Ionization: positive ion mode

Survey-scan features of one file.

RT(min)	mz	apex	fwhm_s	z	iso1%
15.28	690.679	2.4e1	4	-	-
15.28	603.395	1.9e1	3	-	-
15.30	243.882	6.3e1	12	-	-
15.30	600.535	3.5e1	5	-	-
15.30	615.545	2.2e1	6	-	-
15.30	684.635	1.7e1	4	-	-
15.30	125.969	1.4e1	3	-	-
15.31	554.551	5.8e1	5	-	-
15.31	546.491	5.2e1	14	-	-
15.31	146.972	3.6e1	3	-	-
15.31	558.498	3.1e1	4	-	-
15.31	452.406	2.5e1	5	-	-
15.31	504.446	2.5e1	4	-	-
15.31	569.560	2.1e1	5	-	-
15.31	700.642	2.0e1	4	-	-
15.31	590.220	1.9e1	5	-	-
15.31	722.643	1.3e1	4	-	-
15.31	113.515	1.3e1	12	-	-
15.31	482.455	4.5e1	3	-	-
15.31	642.580	3.3e1	10	-	-
15.31	525.508	3.1e1	7	-	-
15.31	521.475	2.7e1	6	-	-
15.31	615.252	2.0e1	3	-	-
15.31	183.960	1.8e1	12	-	-
15.31	626.532	1.7e1	6	-	-
15.32	471.316	4.8e1	9	-	-
15.32	662.644	3.9e1	8	-	-
15.32	575.525	3.1e1	6	-	-
15.32	617.566	2.5e1	9	-	-
15.32	486.484	2.1e1	6	-	-
15.32	137.962	1.8e1	9	-	-
15.33	512.507	5.8e1	21	-	-
15.33	624.617	4.4e1	8	-	-
15.33	619.594	2.5e1	11	-	-
15.33	659.609	2.4e1	5	-	-
15.33	158.958	1.9e1	6	-	-
15.33	185.983	1.4e1	11	-	-
15.33	458.466	1.3e1	7	-	-
15.34	565.537	4.9e1	6	-	-
15.34	506.468	4.1e1	3	-	-
15.34	547.490	2.6e1	5	-	-
15.34	710.633	1.3e1	5	-	-
15.34	591.247	1.2e1	5	-	-
15.35	548.504	7.1e1	26	-	-
15.35	496.478	6.0e1	9	-	-
15.35	546.498	4.9e1	7	-	-
15.35	660.634	3.9e1	4	-	-
15.35	518.461	3.7e1	11	-	-
15.35	535.484	3.1e1	5	-	-
15.35	514.518	2.7e1	7	-	-
15.35	454.436	2.0e1	9	-	-
15.35	625.641	1.9e1	7	-	-
15.36	580.562	7.0e1	13	-	-
15.36	526.519	6.5e1	5	-	-
15.36	478.424	3.0e1	7	-	-
15.36	688.652	2.9e1	11	-	-
15.36	245.873	2.8e1	3	-	-
15.36	659.623	2.0e1	4	-	-
15.36	101.965	1.8e1	7	-	-
15.36	124.963	1.6e1	8	-	-
15.36	532.475	5.0e1	13	-	-
15.36	482.461	4.2e1	7	-	-
15.36	579.560	4.1e1	7	-	-
15.36	619.576	3.4e1	5	-	-
15.36	224.989	1.8e1	10	-	-
15.36	113.962	1.7e1	7	-	-
15.37	622.605	6.6e1	9	-	-
15.37	100.009	6.3e1	40	-	-
15.37	427.296	6.1e1	10	-	-
15.37	614.554	4.2e1	6	-	-
15.37	511.493	3.4e1	5	-	-
15.37	577.542	3.3e1	12	-	-
15.37	495.471	2.0e1	7	-	-
15.37	519.457	1.8e1	10	-	-
15.37	355.266	1.1e1	6	-	-
15.38	101.504	5.0e1	23	-	-
15.38	588.542	4.7e1	7	-	-
15.38	142.988	4.4e1	11	-	-
15.38	570.583	2.1e1	4	-	-
15.38	689.658	1.7e1	7	-	-
15.38	113.512	1.3e1	5	-	-
15.39	186.977	6.3e1	10	-	-
15.39	560.502	6.2e1	12	-	-
15.39	157.079	6.0e1	13	-	-
15.39	525.501	4.2e1	5	-	-
15.39	652.638	2.8e1	4	-	-
15.40	594.584	6.6e1	12	-	-
15.40	574.527	5.8e1	7	-	-
15.40	644.595	4.2e1	5	-	-
15.40	561.509	3.6e1	5	-	-
15.41	520.471	6.6e1	7	-	-
15.41	496.468	5.6e1	8	-	-
15.41	614.543	3.6e1	7	-	-
15.41	635.609	3.5e1	2	-	-
15.41	651.654	2.9e1	4	-	-
15.41	245.880	2.7e1	5	-	-
15.41	587.520	2.3e1	8	-	-
15.41	495.454	2.1e1	5	-	-
15.41	313.901	2.1e1	13	-	-
15.41	154.963	1.7e1	4	-	-
15.42	608.597	6.2e1	18	-	-
15.42	638.642	4.8e1	16	-	-
15.42	539.526	4.1e1	6	-	-
15.42	672.625	3.8e1	10	-	-
15.42	591.555	3.7e1	7	-	-
15.42	664.652	3.6e1	3	-	-
15.42	563.532	3.5e1	3	-	-
15.42	100.954	2.9e1	19	-	-
15.42	612.629	2.8e1	4	-	-
15.42	691.680	1.8e1	7	-	-
15.42	657.589	1.5e1	5	-	-
15.42	571.476	1.3e1	5	-	-
15.42	506.460	4.8e1	7	-	-
15.42	714.669	2.2e1	5	-	-
15.42	557.566	1.6e1	5	-	-
15.42	481.457	1.5e1	5	-	-
15.42	436.363	1.3e1	4	-	-
15.43	593.565	3.5e1	2	-	-
15.43	726.662	1.8e1	6	-	-
15.43	720.695	1.3e1	4	-	-
15.44	498.489	5.4e1	4	-	-
15.44	507.262	4.7e1	3	-	-
15.44	539.517	4.5e1	15	-	-
15.44	605.573	4.3e1	5	-	-
15.44	527.520	2.5e1	7	-	-
15.44	716.700	1.7e1	5	-	-
15.45	604.560	6.5e1	9	-	-
15.45	551.524	4.4e1	8	-	-
15.45	569.569	3.6e1	10	-	-
15.45	628.572	3.1e1	7	-	-
15.45	758.552	2.9e1	3	-	-
15.45	647.617	2.8e1	7	-	-
15.45	533.480	2.5e1	16	-	-
15.45	226.948	2.4e1	6	-	-
15.45	698.658	2.3e1	4	-	-
15.45	696.621	2.1e1	5	-	-
15.46	554.556	7.0e1	5	-	-
15.46	568.570	6.0e1	6	-	-
15.46	618.578	5.7e1	6	-	-
15.46	383.267	4.7e1	5	-	-
15.46	532.484	4.4e1	5	-	-
15.46	563.524	4.1e1	3	-	-
15.46	577.534	3.9e1	7	-	-
15.46	637.635	3.5e1	10	-	-
15.46	575.521	2.9e1	5	-	-
15.46	611.622	2.8e1	4	-	-
15.46	617.568	2.6e1	4	-	-
15.46	677.654	2.0e1	4	-	-
15.46	559.491	2.0e1	6	-	-
15.46	699.641	1.3e1	6	-	-
15.47	588.540	6.9e1	9	-	-
15.47	610.606	5.3e1	8	-	-
15.47	546.487	5.3e1	8	-	-
15.47	630.578	4.5e1	11	-	-
15.47	567.553	3.8e1	11	-	-
15.47	525.508	3.1e1	2	-	-
15.47	544.479	3.0e1	4	-	-
15.47	528.536	2.8e1	9	-	-
15.47	113.966	1.8e1	3	-	-
15.47	137.955	1.4e1	5	-	-
15.47	619.437	1.3e1	7	-	-
15.47	512.499	6.9e1	10	-	-
15.47	596.599	6.4e1	9	-	-
15.47	662.631	4.4e1	4	-	-
15.47	589.526	3.5e1	12	-	-
15.47	600.538	3.5e1	6	-	-
15.47	442.428	1.9e1	9	-	-
15.48	560.498	6.1e1	5	-	-
15.48	507.273	3.7e1	3	-	-
15.48	549.501	3.6e1	6	-	-
15.48	558.490	3.6e1	12	-	-
15.48	658.623	3.6e1	10	-	-
15.48	101.005	3.3e1	6	-	-
15.48	158.967	2.8e1	4	-	-
15.48	704.655	2.6e1	5	-	-
15.48	486.488	1.9e1	5	-	-
15.48	101.962	1.9e1	12	-	-
15.48	301.133	1.2e1	5	-	-
15.49	142.992	4.4e1	3	-	-
15.49	577.544	3.9e1	5	-	-
15.49	600.527	3.7e1	4	-	-
15.49	625.625	2.7e1	4	-	-
15.49	688.645	2.6e1	3	-	-
15.49	693.673	1.5e1	6	-	-
15.50	652.664	3.7e1	7	-	-
15.50	584.587	3.4e1	4	-	-
15.50	612.522	2.6e1	2	-	-
15.50	617.562	2.6e1	4	-	-
15.50	483.475	1.9e1	3	-	-
15.50	183.959	1.6e1	3	-	-
15.50	156.987	1.3e1	8	-	-
15.51	138.973	3.4e1	18	-	-
15.51	413.278	2.8e1	4	-	-
15.51	639.647	2.3e1	4	-	-
15.52	520.471	5.5e1	13	-	-
15.52	565.538	4.6e1	3	-	-
15.53	648.627	6.2e1	11	-	-
15.53	568.564	6.1e1	3	-	-
15.53	610.615	5.8e1	12	-	-
15.53	702.683	2.8e1	11	-	-
15.53	471.470	1.7e1	4	-	-
15.53	452.401	1.6e1	5	-	-
15.53	458.450	1.3e1	3	-	-
15.53	602.550	6.5e1	12	-	-
15.53	650.639	4.5e1	2	-	-
15.53	642.578	3.2e1	8	-	-
15.53	509.484	3.1e1	16	-	-
15.54	588.531	6.7e1	6	1	53
15.54	560.510	5.5e1	4	-	-
15.54	484.474	3.6e1	6	-	-
15.54	607.587	3.4e1	6	-	-
15.54	518.461	3.2e1	8	-	-
15.54	226.953	2.8e1	5	-	-
15.54	143.064	2.7e1	12	-	-
15.54	511.490	2.4e1	6	-	-
15.54	466.433	2.3e1	5	-	-
15.54	471.331	1.7e1	3	-	-
15.55	636.628	6.1e1	8	-	-
15.55	494.463	5.6e1	16	-	-
15.55	520.481	5.3e1	5	-	-
15.55	525.519	4.2e1	5	-	-
15.55	586.528	3.9e1	5	-	-
15.55	535.496	3.2e1	11	-	-
15.55	603.561	3.1e1	4	-	-
15.55	716.683	3.1e1	4	-	-
15.55	732.730	1.7e1	6	-	-
15.56	243.879	4.5e1	7	-	-
15.56	541.534	3.7e1	7	-	-
15.56	672.625	3.6e1	5	1	53
15.56	645.594	3.3e1	4	-	-
15.56	694.692	2.4e1	5	-	-
15.56	531.376	1.8e1	5	-	-
15.57	591.553	5.0e1	7	-	-
15.57	605.568	4.9e1	6	-	-
15.57	700.664	2.9e1	6	-	-
15.57	453.780	2.8e1	6	-	-
15.57	680.665	2.7e1	6	-	-
15.57	284.910	2.0e1	8	-	-
15.57	369.283	1.9e1	3	-	-
15.57	117.956	1.5e1	5	-	-
15.57	136.019	1.1e1	4	-	-
15.58	526.524	7.1e1	24	-	-
15.58	582.579	6.4e1	6	-	-
15.58	621.593	4.3e1	3	-	-
15.58	614.552	4.3e1	5	-	-
15.58	595.583	4.2e1	17	-	-
15.58	470.468	3.0e1	5	-	-
15.58	492.450	3.0e1	11	-	-
15.58	689.663	1.7e1	4	-	-
15.58	728.684	1.5e1	3	-	-
15.58	137.962	1.5e1	8	-	-
15.58	146.979	3.6e1	9	-	-
15.58	530.463	2.7e1	4	-	-
15.58	657.577	1.6e1	4	-	-
15.59	182.960	7.0e1	10	1	23
15.59	593.272	5.5e1	5	-	-
15.59	551.523	5.4e1	5	-	-
15.59	546.493	5.1e1	4	-	-
15.59	532.468	4.3e1	9	-	-
15.59	547.482	2.5e1	4	-	-
15.59	744.708	1.6e1	3	-	-
15.59	241.875	1.3e1	5	-	-
15.59	485.484	1.2e1	5	-	-
15.60	496.476	5.6e1	5	-	-
15.60	565.533	5.4e1	6	-	-
15.60	633.611	3.9e1	8	-	-
15.60	599.394	3.8e1	3	-	-
15.60	649.632	3.4e1	20	-	-
15.60	142.987	3.4e1	7	-	-
15.60	226.946	2.7e1	3	-	-
15.60	456.445	2.4e1	10	-	-
15.60	502.427	1.7e1	4	-	-
15.61	512.508	6.5e1	9	-	-
15.61	525.500	4.2e1	5	-	-
15.61	561.513	3.2e1	6	-	-
15.61	505.225	1.1e1	3	-	-
15.62	339.334	6.5e1	4	-	-
15.62	600.402	5.2e1	6	-	-
15.62	664.654	5.2e1	4	-	-
15.62	581.563	5.1e1	6	-	-
15.62	589.541	3.6e1	6	-	-
15.62	692.685	3.4e1	7	-	-
15.62	666.684	3.2e1	6	-	-
15.62	504.441	2.7e1	12	-	-
15.62	663.457	1.5e1	3	-	-
15.63	602.554	6.6e1	6	-	-
15.63	616.561	5.9e1	9	-	-
15.63	546.483	5.2e1	4	-	-
15.63	600.540	4.8e1	7	-	-
15.63	611.612	3.1e1	4	-	-
15.63	686.643	3.1e1	3	-	-
15.63	617.577	3.0e1	10	-	-
15.63	408.338	2.5e1	8	-	-
15.63	100.955	2.4e1	4	-	-
15.63	110.015	2.3e1	10	-	-
15.64	553.534	5.7e1	4	-	-
15.64	628.570	4.7e1	7	-	-
15.64	577.542	4.3e1	10	-	-
15.64	527.525	3.7e1	2	-	-
15.64	521.476	2.3e1	6	-	-
15.64	682.625	2.3e1	3	-	-
15.64	306.894	1.6e1	6	-	-
15.64	488.405	1.3e1	4	-	-
15.64	554.421	1.1e1	3	-	-
15.64	498.489	5.4e1	10	-	-
15.64	660.623	5.4e1	14	-	-
15.64	621.602	4.7e1	7	-	-
15.64	647.609	3.1e1	6	-	-
15.65	588.541	7.1e1	7	-	-
15.65	624.622	6.1e1	8	-	-
15.65	482.459	5.0e1	14	-	-
15.65	638.634	5.0e1	3	-	-
15.65	549.501	4.3e1	8	-	-
15.65	480.442	3.6e1	9	-	-
15.65	514.524	2.3e1	3	-	-
15.65	698.623	1.9e1	5	-	-
15.65	641.572	1.7e1	6	-	-
15.66	690.667	4.5e1	8	-	-
15.66	637.634	4.3e1	7	-	-
15.66	675.650	2.3e1	4	-	-
15.66	438.391	1.3e1	5	-	-
15.67	144.982	6.9e1	4	-	-
15.67	526.516	6.6e1	5	-	-
15.67	632.590	6.5e1	6	-	-
15.67	506.459	5.5e1	16	-	-
15.67	630.584	5.5e1	20	-	-
15.67	539.523	4.4e1	3	-	-
15.67	661.628	3.4e1	2	-	-
15.67	509.479	2.5e1	3	-	-
15.67	486.485	1.6e1	6	-	-
15.67	399.296	1.5e1	6	-	-
15.67	505.246	1.4e1	7	-	-
15.68	626.575	4.5e1	4	-	-
15.68	142.986	3.5e1	15	-	-
15.68	615.554	2.6e1	4	-	-
15.68	585.486	1.9e1	9	-	-
15.68	245.882	1.9e1	3	-	-
15.69	140.993	6.6e1	9	-	-
15.69	658.615	5.2e1	9	-	-
15.69	600.532	4.9e1	5	-	-
15.69	158.963	2.9e1	16	-	-
15.69	612.626	2.8e1	5	-	-
15.69	687.658	1.8e1	6	-	-
15.69	560.504	5.8e1	6	-	-
15.69	678.665	4.4e1	6	-	-
15.69	619.577	4.1e1	9	-	-
15.69	700.653	2.5e1	3	-	-
15.69	625.631	2.0e1	4	-	-
15.69	442.429	1.5e1	7	-	-
15.70	648.622	6.8e1	8	-	-
15.70	496.474	5.9e1	8	-	-
15.70	593.577	5.4e1	19	-	-
15.70	553.542	4.8e1	5	-	-
15.70	664.669	4.6e1	5	-	-
15.70	408.328	2.6e1	6	-	-
15.70	101.963	2.0e1	7	-	-
15.70	719.704	1.6e1	5	-	-
15.71	644.595	5.6e1	17	-	-
15.71	614.546	5.5e1	8	-	-
15.71	537.511	4.5e1	7	-	-
15.71	518.459	3.4e1	6	-	-
15.71	485.483	1.5e1	6	-	-
15.72	602.543	6.8e1	5	-	-
15.72	648.632	6.8e1	7	1	55
15.72	616.572	6.6e1	8	-	-
15.72	520.478	6.2e1	10	-	-
15.72	563.527	5.2e1	10	-	-
15.72	427.299	3.0e1	3	-	-
15.73	567.553	5.2e1	8	-	-
15.73	530.461	2.7e1	11	-	-
15.73	103.956	2.5e1	31	-	-
15.73	694.715	1.7e1	4	-	-
15.74	145.954	5.6e1	10	-	-
15.74	567.561	5.1e1	4	-	-
15.74	652.646	4.5e1	8	-	-
15.74	470.460	3.4e1	9	-	-
15.74	509.473	2.7e1	3	-	-
15.75	546.486	5.5e1	8	-	-
15.75	610.609	4.8e1	4	-	-
15.75	541.538	4.3e1	6	-	-
15.75	506.469	3.9e1	5	-	-
15.75	663.634	3.2e1	2	-	-
15.75	136.015	1.4e1	5	-	-
15.75	102.084	1.2e1	6	-	-
15.75	674.649	4.8e1	8	-	-
15.75	572.496	4.4e1	3	-	-
15.75	656.588	3.8e1	14	1	61
15.75	561.513	3.6e1	6	-	-
15.75	101.504	2.9e1	16	-	-
15.75	763.421	2.5e1	2	-	-
15.75	165.990	2.4e1	5	-	-
15.75	643.589	1.9e1	4	-	-
15.75	138.978	1.9e1	4	-	-
15.75	732.684	1.6e1	4	-	-
15.75	502.428	1.5e1	4	-	-
15.76	595.582	4.4e1	8	-	-
15.76	484.474	3.7e1	10	-	-
15.76	558.498	3.0e1	4	-	-
15.76	639.658	3.0e1	4	-	-
15.76	507.465	2.1e1	4	-	-
